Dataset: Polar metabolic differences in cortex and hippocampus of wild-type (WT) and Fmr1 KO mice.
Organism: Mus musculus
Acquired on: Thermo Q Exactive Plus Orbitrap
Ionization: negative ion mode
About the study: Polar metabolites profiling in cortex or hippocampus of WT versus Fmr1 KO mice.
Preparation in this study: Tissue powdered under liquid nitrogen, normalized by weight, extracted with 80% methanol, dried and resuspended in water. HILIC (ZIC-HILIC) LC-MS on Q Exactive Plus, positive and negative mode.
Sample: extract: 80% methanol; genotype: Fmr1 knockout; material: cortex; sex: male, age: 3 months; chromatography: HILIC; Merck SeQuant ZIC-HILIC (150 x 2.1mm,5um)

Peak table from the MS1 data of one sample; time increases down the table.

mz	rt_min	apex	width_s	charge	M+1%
183.067	1.01	4.0e4	13	-	-
200.094	1.01	3.5e4	9	-	-
216.089	1.01	3.1e4	12	-	-
110.974	1.03	3.3e4	39	-	-
139.050	1.03	3.1e4	9	-	-
94.992	1.03	2.9e4	80	-	-
78.958	1.13	3.0e4	18	-	-
114.018	1.18	6.3e4	38	-	-
150.066	1.20	1.1e5	13	-	-
143.107	1.23	2.6e5	9	-	-
121.040	1.23	1.6e5	12	-	-
134.071	1.23	5.8e4	19	-	-
139.006	1.23	3.5e4	39	-	-
138.030	1.23	2.9e4	12	-	-
107.035	1.28	2.8e5	6	-	-
232.924	1.28	4.2e4	53	-	-
122.966	1.30	3.6e4	51	-	-
166.061	1.30	3.0e4	18	-	-
121.028	1.33	2.4e5	70	-	-
94.029	1.33	3.2e4	44	-	-
90.008	1.35	2.3e5	52	-	-
133.991	1.35	3.7e4	18	-	-
91.029	1.37	3.4e5	18	-	-
120.056	1.37	3.3e5	9	-	-
131.035	1.37	3.1e5	9	-	-
171.067	1.37	3.0e5	9	-	-
130.040	1.37	2.8e5	9	-	-
121.051	1.37	2.7e5	9	-	-
105.045	1.37	2.7e5	9	-	-
148.051	1.37	2.6e5	18	-	-
157.051	1.37	2.5e5	9	-	-
134.035	1.37	2.5e5	9	-	-
118.040	1.37	2.3e5	9	-	-
133.051	1.37	2.2e5	9	-	-
150.066	1.37	2.2e5	6	-	-
92.024	1.37	1.9e5	18	-	-
159.067	1.37	1.9e5	9	-	-
163.062	1.37	1.9e5	10	-	-
136.051	1.37	1.9e5	18	-	-
147.067	1.37	1.8e5	9	-	-
121.040	1.37	1.8e5	62	-	-
186.078	1.37	1.8e5	9	-	-
175.062	1.37	1.5e5	9	-	-
82.040	1.37	1.5e5	18	-	-
122.035	1.37	1.4e5	10	-	-
146.071	1.37	1.4e5	9	-	-
144.056	1.37	1.3e5	10	-	-
124.050	1.37	1.3e5	18	-	-
162.066	1.37	1.3e5	18	-	-
189.077	1.37	1.2e5	9	-	-
198.078	1.37	1.0e5	9	-	-
110.035	1.37	1.0e5	18	-	-
177.077	1.37	9.9e4	9	-	-
172.062	1.37	9.6e4	9	-	-
187.062	1.37	9.4e4	9	-	-
210.078	1.37	8.9e4	7	-	-
161.082	1.37	8.2e4	6	-	-
146.035	1.37	8.2e4	9	-	-
213.089	1.37	8.0e4	9	-	-
225.089	1.37	7.8e4	3	-	-
160.051	1.37	7.7e4	9	-	-
149.046	1.37	7.1e4	10	-	-
119.024	1.37	6.8e4	7	-	-
135.055	1.37	6.7e4	9	-	-
108.055	1.37	6.6e4	19	-	-
119.060	1.37	6.5e4	7	-	-
158.071	1.37	6.2e4	4	-	-
183.067	1.37	6.1e4	7	-	-
212.094	1.37	5.7e4	6	-	-
98.395	1.37	5.2e4	9	-	-
228.089	1.37	4.8e4	3	-	-
150.030	1.37	4.6e4	20	-	-
201.077	1.37	4.6e4	18	-	-
203.093	1.37	4.3e4	6	-	-
237.089	1.37	4.2e4	3	-	-
230.104	1.37	3.4e4	3	-	-
239.105	1.37	3.2e4	7	-	-
224.094	1.37	3.1e4	5	-	-
229.084	1.37	3.0e4	4	-	-
243.100	1.37	3.0e4	6	-	-
242.104	1.37	2.9e4	3	-	-
821.546	1.40	3.9e4	10	-	-
92.727	1.42	2.1e5	12	-	-
747.519	1.42	1.8e5	12	1	48
832.515	1.42	1.2e5	12	-	-
882.529	1.42	1.1e5	10	-	-
92.839	1.42	1.0e5	10	-	-
778.516	1.42	1.0e5	13	1	50
804.531	1.42	9.9e4	12	1	39
809.513	1.42	7.1e4	12	-	-
807.500	1.42	5.9e4	10	1	60
881.520	1.42	5.9e4	10	-	-
123.901	1.42	5.5e4	29	-	-
92.726	1.42	5.0e4	10	-	-
856.512	1.42	5.0e4	7	-	-
721.504	1.42	4.6e4	9	-	-
797.536	1.42	4.4e4	7	-	-
440.761	1.42	3.9e4	9	2	36
362.714	1.42	3.9e4	13	2	40
781.480	1.42	3.8e4	9	-	-
878.500	1.42	3.8e4	7	-	-
851.576	1.42	3.6e4	13	-	-
909.550	1.42	3.5e4	12	1	70
861.597	1.42	2.9e4	10	-	-
473.283	1.43	1.2e5	8	1	36
810.531	1.45	3.5e5	12	1	50
760.515	1.45	3.4e5	12	1	41
786.530	1.45	3.0e5	13	1	49
838.563	1.45	2.8e5	12	1	51
878.605	1.45	2.3e5	17	-	-
239.059	1.45	1.8e5	20	-	-
379.753	1.45	1.6e5	10	2	40
833.521	1.45	1.5e5	9	-	-
404.761	1.45	1.3e5	10	2	73
98.396	1.45	1.1e5	9	-	-
415.754	1.45	7.7e4	9	2	59
722.512	1.45	5.9e4	9	-	-
465.304	1.45	5.4e4	10	-	-
149.009	1.45	4.7e4	12	-	-
589.365	1.45	3.5e4	10	2	53
773.533	1.45	3.3e4	6	-	-
285.222	1.45	3.1e4	9	-	-
393.769	1.45	3.0e5	11	2	44
392.761	1.45	1.6e5	10	2	51
223.028	1.45	1.6e5	23	-	-
418.777	1.45	1.2e5	11	2	56
427.322	1.45	3.2e4	18	1	40
890.640	1.47	2.9e5	13	1	53
862.610	1.47	1.9e5	15	1	46
906.636	1.47	1.4e5	14	-	-
746.514	1.47	1.2e5	12	-	-
85.827	1.47	5.7e4	6	-	-
860.594	1.47	5.2e4	13	-	-
904.620	1.47	4.7e4	15	-	-
240.059	1.47	3.7e4	14	-	-
162.957	1.47	3.1e4	20	-	-
564.537	1.48	3.1e4	10	1	41
766.542	1.50	2.3e5	13	1	42
774.545	1.50	1.1e5	12	1	46
690.905	1.50	8.9e4	13	2	70
762.506	1.50	8.5e4	10	1	55
750.546	1.50	6.4e4	12	-	-
816.577	1.50	6.0e4	12	-	-
842.557	1.50	4.9e4	7	-	-
311.296	1.50	4.6e4	23	-	-
297.047	1.50	4.1e4	23	-	-
733.905	1.50	3.5e4	6	-	-
820.572	1.52	2.0e5	12	1	41
794.555	1.52	1.5e5	12	1	43
879.609	1.52	1.4e5	15	-	-
85.772	1.52	1.3e5	9	-	-
85.827	1.52	1.1e5	7	-	-
802.439	1.52	1.0e5	13	2	86
937.981	1.52	9.1e4	7	-	-
791.591	1.52	8.8e4	33	1	50
749.495	1.52	8.1e4	17	-	-
850.574	1.52	7.3e4	15	-	-
757.917	1.52	6.9e4	10	2	101
907.641	1.52	6.6e4	16	1	37
760.989	1.52	6.0e4	6	1	72
748.930	1.52	5.7e4	9	2	70
792.543	1.52	5.4e4	9	-	-
735.981	1.52	5.2e4	9	-	-
85.883	1.52	5.2e4	7	-	-
497.242	1.52	5.0e4	13	2	59
772.528	1.52	3.8e4	9	-	-
104.278	1.52	3.6e4	6	-	-
747.480	1.52	3.5e4	10	-	-
673.482	1.52	6.0e4	22	1	39
644.503	1.52	5.4e4	29	-	-
101.942	1.54	2.3e5	4	-	-
785.949	1.54	1.7e5	13	2	96
952.498	1.54	1.2e5	10	2	97
353.200	1.54	6.9e4	20	1	18
390.268	1.54	4.8e4	20	1	23
640.400	1.54	4.2e4	17	1	37
557.300	1.55	8.0e4	17	1	27
309.174	1.57	1.2e5	18	-	-
748.486	1.57	8.5e4	20	-	-
735.480	1.57	7.0e4	12	-	-
736.487	1.57	6.5e4	12	-	-
880.612	1.57	5.7e4	16	-	-
775.953	1.57	4.6e4	6	-	-
787.455	1.57	4.1e4	6	-	-
362.237	1.57	1.3e5	17	-	-
555.273	1.57	9.0e4	14	1	33
397.226	1.57	5.2e4	21	1	20
255.246	1.57	4.4e4	12	-	-
270.252	1.57	2.9e4	32	-	-
509.289	1.59	1.4e5	18	-	-
112.984	1.59	1.2e5	187	-	-
410.238	1.59	1.1e5	26	1	25
340.203	1.59	7.4e4	32	-	-
103.612	1.59	7.3e4	9	-	-
279.233	1.59	7.0e4	29	-	-
953.502	1.59	6.7e4	9	-	-
738.505	1.59	5.7e4	14	-	-
836.452	1.59	5.3e4	9	-	-
268.147	1.59	3.6e4	12	-	-
298.247	1.59	3.5e4	25	-	-
